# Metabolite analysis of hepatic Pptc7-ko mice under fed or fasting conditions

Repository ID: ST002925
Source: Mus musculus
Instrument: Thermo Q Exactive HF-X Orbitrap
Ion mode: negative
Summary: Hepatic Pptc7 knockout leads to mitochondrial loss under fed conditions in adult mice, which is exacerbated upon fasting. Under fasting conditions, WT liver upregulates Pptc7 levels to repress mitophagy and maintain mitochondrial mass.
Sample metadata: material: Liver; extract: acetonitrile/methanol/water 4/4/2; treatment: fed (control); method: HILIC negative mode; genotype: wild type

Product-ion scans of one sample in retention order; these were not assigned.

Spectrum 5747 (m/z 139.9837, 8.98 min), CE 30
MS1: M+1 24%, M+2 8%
(59.0127, 1000)
(139.9836, 937)
(95.9335, 412)
(76.0216, 54)
(96.9413, 47)

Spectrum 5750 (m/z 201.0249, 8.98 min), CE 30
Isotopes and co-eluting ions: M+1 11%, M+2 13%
(59.0127, 1000)
(201.0249, 298)
(157.0349, 131)

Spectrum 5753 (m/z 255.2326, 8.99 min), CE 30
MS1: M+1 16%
(255.2328, 1000)
(61.9872, 114)
(172.9571, 50)
(154.9465, 48)
(236.9378, 18)
(194.9392, 7)

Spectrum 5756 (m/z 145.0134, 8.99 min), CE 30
(115.0024, 1000)
(101.0711, 909)
(71.0127, 832)
(145.0133, 697)
(99.0804, 516)
(101.0599, 455)
(74.0236, 294)
(80.0120, 293)

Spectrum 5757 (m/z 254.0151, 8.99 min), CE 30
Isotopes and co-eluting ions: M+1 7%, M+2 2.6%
(61.9873, 1000)

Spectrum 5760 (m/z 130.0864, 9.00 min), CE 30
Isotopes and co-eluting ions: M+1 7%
(130.0863, 1000)
(61.9872, 19)
(88.0393, 15)

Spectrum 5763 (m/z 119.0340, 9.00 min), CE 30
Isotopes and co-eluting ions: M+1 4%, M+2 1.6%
(61.9872, 1000)
(101.3694, 189)
(109.9922, 183)
(104.7139, 182)
(62.8514, 177)
(58.1238, 177)
(63.9343, 174)
(113.2079, 170)
(52.2450, 152)

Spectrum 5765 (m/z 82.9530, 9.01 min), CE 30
(82.9531, 1000)
(66.9581, 34)

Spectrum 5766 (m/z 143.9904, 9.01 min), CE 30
(61.9872, 1000)
(125.9904, 141)
(72.0161, 138)
(71.0127, 79)
(141.9853, 58)
(83.9974, 39)
(113.9904, 37)
(100.0757, 36)
(66.0191, 32)

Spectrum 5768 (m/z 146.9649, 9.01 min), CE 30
(61.9873, 1000)

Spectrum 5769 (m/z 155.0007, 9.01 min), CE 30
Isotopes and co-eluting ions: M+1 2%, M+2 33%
(59.0127, 1000)

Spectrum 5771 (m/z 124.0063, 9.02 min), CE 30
(124.0064, 1000)
(79.9563, 288)

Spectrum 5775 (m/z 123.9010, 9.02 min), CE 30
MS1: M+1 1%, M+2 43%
(123.9011, 1000)
(79.9563, 107)
(106.9797, 5)

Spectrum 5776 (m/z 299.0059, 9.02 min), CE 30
(217.0027, 1000)
(59.0127, 218)
(174.9918, 133)
(61.9872, 46)

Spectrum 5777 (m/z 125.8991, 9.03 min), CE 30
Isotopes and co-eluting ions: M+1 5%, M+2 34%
(125.8989, 1000)
(81.9521, 5)

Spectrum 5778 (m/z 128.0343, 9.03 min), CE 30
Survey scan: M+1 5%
(128.0344, 1000)
(82.0288, 14)
(116.1349, 9)
(64.0588, 7)
(57.9752, 7)

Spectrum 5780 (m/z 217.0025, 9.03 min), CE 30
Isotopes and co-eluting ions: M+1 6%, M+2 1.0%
(59.0128, 1000)
(174.9917, 406)
(217.0025, 339)
(173.0124, 47)

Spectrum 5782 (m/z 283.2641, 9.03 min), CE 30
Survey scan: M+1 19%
(283.2641, 1000)
(201.0250, 401)
(59.0127, 136)
(157.0348, 17)

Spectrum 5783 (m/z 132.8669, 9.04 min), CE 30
(132.8669, 1000)
(133.0397, 6)
(132.9285, 5)

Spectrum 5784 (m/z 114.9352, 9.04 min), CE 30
(114.9353, 1000)
(71.0492, 14)
(59.0127, 10)

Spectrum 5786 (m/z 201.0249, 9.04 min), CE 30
(59.0128, 1000)
(201.0249, 278)
(157.0348, 122)

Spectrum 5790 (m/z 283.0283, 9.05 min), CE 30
(201.0249, 1000)
(59.0127, 285)
(157.0350, 40)

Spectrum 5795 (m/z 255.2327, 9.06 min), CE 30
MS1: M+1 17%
(255.2329, 1000)
(61.9873, 117)
(154.9466, 47)
(172.9572, 42)
(236.9379, 14)
(75.0077, 10)
(194.9394, 6)
(62.9843, 5)

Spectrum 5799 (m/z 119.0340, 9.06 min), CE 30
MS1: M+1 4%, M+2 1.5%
(61.9873, 1000)
(94.0289, 390)
(50.0026, 195)
(51.9525, 189)
(85.8805, 187)
(68.0211, 182)
(102.0921, 172)
(80.9312, 164)

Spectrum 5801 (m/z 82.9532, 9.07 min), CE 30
(82.9530, 1000)
(66.9581, 33)

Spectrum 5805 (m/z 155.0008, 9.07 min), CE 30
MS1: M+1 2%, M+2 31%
(59.0127, 1000)

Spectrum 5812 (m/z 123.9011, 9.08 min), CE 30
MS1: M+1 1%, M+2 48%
(123.9011, 1000)
(124.0394, 6)

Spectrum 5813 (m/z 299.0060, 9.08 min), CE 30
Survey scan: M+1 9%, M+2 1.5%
(217.0026, 1000)
(59.0127, 222)
(174.9918, 147)

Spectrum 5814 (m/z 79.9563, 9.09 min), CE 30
(79.9563, 1000)
(79.9099, 11)
(80.0011, 7)
(80.0038, 6)

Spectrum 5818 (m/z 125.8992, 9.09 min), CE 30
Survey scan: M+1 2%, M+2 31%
(125.8990, 1000)
(125.8076, 12)
(125.9253, 6)
(125.9932, 5)

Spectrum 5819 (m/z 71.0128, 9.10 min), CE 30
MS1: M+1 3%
(71.0128, 1000)
(53.0021, 56)
(68.9972, 8)
(50.9831, 5)

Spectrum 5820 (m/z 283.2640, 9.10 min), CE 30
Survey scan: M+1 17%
(283.2643, 1000)
(201.0251, 400)
(59.0128, 127)
(157.0350, 20)

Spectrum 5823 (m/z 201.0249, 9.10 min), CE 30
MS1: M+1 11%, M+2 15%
(59.0128, 1000)
(201.0250, 297)
(157.0349, 137)

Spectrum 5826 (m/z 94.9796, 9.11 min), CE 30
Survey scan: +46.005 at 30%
(76.9689, 1000)
(94.9796, 473)

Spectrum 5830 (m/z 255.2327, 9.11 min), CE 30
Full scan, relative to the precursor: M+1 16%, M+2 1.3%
(255.2330, 1000)
(61.9873, 79)
(172.9572, 55)
(154.9466, 49)
(236.9380, 21)
(75.0076, 10)
(194.9395, 9)
(212.9376, 5)

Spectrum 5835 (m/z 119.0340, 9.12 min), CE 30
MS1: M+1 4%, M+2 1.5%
(61.9872, 1000)
(94.0288, 559)
(79.9564, 435)
(98.9149, 354)
(56.9686, 291)
(80.0507, 291)
(70.0435, 265)

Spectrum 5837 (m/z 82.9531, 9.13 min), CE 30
(82.9531, 1000)
(66.9581, 35)

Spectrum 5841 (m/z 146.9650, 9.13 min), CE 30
(61.9873, 1000)
(57.9745, 87)

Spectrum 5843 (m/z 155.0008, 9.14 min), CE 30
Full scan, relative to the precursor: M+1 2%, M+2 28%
(59.0127, 1000)

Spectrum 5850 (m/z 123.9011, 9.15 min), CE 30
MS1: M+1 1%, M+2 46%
(123.9011, 1000)
(79.9563, 11)

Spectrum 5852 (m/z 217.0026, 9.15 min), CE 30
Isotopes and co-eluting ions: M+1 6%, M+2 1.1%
(59.0127, 1000)
(174.9918, 422)
(217.0027, 361)
(173.0125, 44)

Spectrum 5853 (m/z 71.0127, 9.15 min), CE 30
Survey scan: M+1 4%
(71.0128, 1000)
(53.0021, 30)
(68.9971, 6)

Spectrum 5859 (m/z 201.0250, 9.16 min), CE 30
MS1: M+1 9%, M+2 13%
(59.0127, 1000)
(201.0249, 304)
(157.0348, 132)

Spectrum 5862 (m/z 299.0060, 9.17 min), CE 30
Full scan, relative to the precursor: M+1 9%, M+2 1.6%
(217.0026, 1000)
(59.0128, 235)
(174.9917, 141)

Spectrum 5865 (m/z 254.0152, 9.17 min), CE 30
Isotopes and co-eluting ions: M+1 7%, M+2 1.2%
(61.9872, 1000)

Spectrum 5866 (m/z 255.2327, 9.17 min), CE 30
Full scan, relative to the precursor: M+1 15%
(255.2328, 1000)
(172.9572, 50)
(154.9465, 46)
(61.9872, 44)
(75.0077, 34)
(236.9376, 19)
(194.9391, 9)
(212.9375, 5)

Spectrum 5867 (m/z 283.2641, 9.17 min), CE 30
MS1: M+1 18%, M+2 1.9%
(283.2642, 1000)
(201.0250, 318)
(59.0127, 113)
(157.0350, 10)

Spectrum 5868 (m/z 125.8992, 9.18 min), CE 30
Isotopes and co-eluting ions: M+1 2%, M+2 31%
(125.8990, 1000)
(126.0020, 9)
(125.9251, 6)
(125.9884, 5)

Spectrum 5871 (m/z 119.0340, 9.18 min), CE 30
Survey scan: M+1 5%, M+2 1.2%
(61.9872, 1000)
(79.9562, 517)
(90.8888, 416)
(93.0334, 398)
(84.0276, 397)
(73.9817, 388)
(57.9144, 370)
(59.9878, 361)

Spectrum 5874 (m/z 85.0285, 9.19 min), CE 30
(55.0178, 1000)
(85.0285, 920)
(57.0335, 756)
(68.9552, 621)

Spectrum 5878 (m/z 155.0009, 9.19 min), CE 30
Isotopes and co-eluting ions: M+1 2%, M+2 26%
(59.0127, 1000)

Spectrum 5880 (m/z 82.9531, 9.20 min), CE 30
(82.9531, 1000)
(66.9581, 35)
(55.0178, 9)

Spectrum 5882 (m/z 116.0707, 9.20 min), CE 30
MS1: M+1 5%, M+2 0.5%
(116.0707, 1000)
(89.0134, 20)

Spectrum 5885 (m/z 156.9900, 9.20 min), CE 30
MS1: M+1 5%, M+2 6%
(59.0128, 1000)
(112.9215, 57)

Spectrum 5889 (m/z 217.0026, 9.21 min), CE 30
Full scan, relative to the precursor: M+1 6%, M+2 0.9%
(59.0128, 1000)
(174.9917, 421)
(217.0026, 348)
(173.0124, 39)

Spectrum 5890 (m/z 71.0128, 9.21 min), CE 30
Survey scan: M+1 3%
(71.0127, 1000)
(53.0021, 11)
(68.9970, 8)
(66.9884, 6)

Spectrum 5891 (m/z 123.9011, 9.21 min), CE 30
(123.9011, 1000)
(79.9563, 8)

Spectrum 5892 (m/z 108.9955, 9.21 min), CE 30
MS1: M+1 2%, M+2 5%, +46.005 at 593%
(63.9613, 1000)
(64.9692, 357)
(108.9955, 272)

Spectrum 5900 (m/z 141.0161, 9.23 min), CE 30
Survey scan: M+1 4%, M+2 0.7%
(59.0127, 1000)
(141.0200, 36)

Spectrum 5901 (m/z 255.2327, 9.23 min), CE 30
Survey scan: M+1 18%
(255.2328, 1000)
(75.0077, 184)
(172.9572, 48)
(154.9464, 47)
(61.9872, 30)
(236.9377, 27)
(212.9373, 10)
(194.9392, 9)
(89.0233, 9)
(116.0705, 8)
(59.0127, 6)
